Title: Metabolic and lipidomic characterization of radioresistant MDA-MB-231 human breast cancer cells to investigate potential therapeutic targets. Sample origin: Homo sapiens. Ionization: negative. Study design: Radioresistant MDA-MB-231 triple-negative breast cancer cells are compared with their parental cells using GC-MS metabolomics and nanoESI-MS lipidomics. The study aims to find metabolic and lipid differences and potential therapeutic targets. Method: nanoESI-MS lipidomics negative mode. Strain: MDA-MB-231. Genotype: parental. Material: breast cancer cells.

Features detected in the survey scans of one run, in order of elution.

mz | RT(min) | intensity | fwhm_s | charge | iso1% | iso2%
719.5 | 0.59 | 2.8e3 | 2 | - | - | -
762.4 | 0.59 | 2.4e3 | 1 | - | - | -
538.2 | 0.60 | 5.3e3 | 9 | - | - | -
789.7 | 0.60 | 4.8e3 | 1 | - | - | -
551.2 | 0.60 | 3.5e3 | 12 | - | - | -
636.2 | 0.60 | 2.5e3 | 11 | - | - | -
888.8 | 0.60 | 3.0e3 | 1 | - | - | -
567.7 | 0.60 | 2.9e3 | 2 | - | - | -
581.0 | 0.60 | 2.8e3 | 2 | - | - | -
746.6 | 0.60 | 2.7e3 | 2 | - | - | -
1065.2 | 0.60 | 2.4e3 | 8 | - | - | -
569.0 | 0.60 | 2.3e3 | 5 | - | - | -
631.5 | 0.60 | 2.2e3 | 3 | - | - | -
582.6 | 0.60 | 4.9e3 | 5 | - | - | -
579.4 | 0.60 | 2.6e3 | 2 | - | - | -
622.0 | 0.60 | 2.5e3 | 19 | - | - | -
622.7 | 0.60 | 2.4e3 | 19 | - | - | -
1062.3 | 0.60 | 2.1e3 | 10 | - | - | -
819.9 | 0.60 | 2.1e3 | 1 | - | - | -
580.4 | 0.60 | 4.0e3 | 11 | - | - | -
633.0 | 0.60 | 3.6e3 | 5 | - | - | -
613.4 | 0.60 | 3.2e3 | 1 | - | - | -
598.1 | 0.60 | 3.0e3 | 15 | - | - | -
507.0 | 0.60 | 2.7e3 | 7 | - | - | -
620.3 | 0.60 | 2.2e3 | 14 | - | - | -
635.0 | 0.60 | 2.2e3 | 8 | - | - | -
807.7 | 0.61 | 4.9e3 | 7 | - | - | -
889.8 | 0.61 | 2.9e3 | 3 | - | - | -
641.1 | 0.61 | 2.2e3 | 9 | - | - | -
508.1 | 0.61 | 2.2e3 | 3 | - | - | -
484.2 | 0.61 | 2.2e3 | 7 | - | - | -
777.5 | 0.61 | 2.1e3 | 9 | - | - | -
836.6 | 0.61 | 4.5e3 | 2 | - | - | -
550.2 | 0.61 | 3.6e3 | 5 | - | - | -
757.7 | 0.61 | 3.0e3 | 3 | - | - | -
512.3 | 0.61 | 2.5e3 | 7 | - | - | -
818.5 | 0.61 | 3.8e3 | 3 | - | - | -
1040.6 | 0.61 | 3.4e3 | 4 | 1 | 55 | -
593.1 | 0.61 | 3.2e3 | 16 | - | - | -
812.5 | 0.61 | 2.5e3 | 6 | 1 | 49 | -
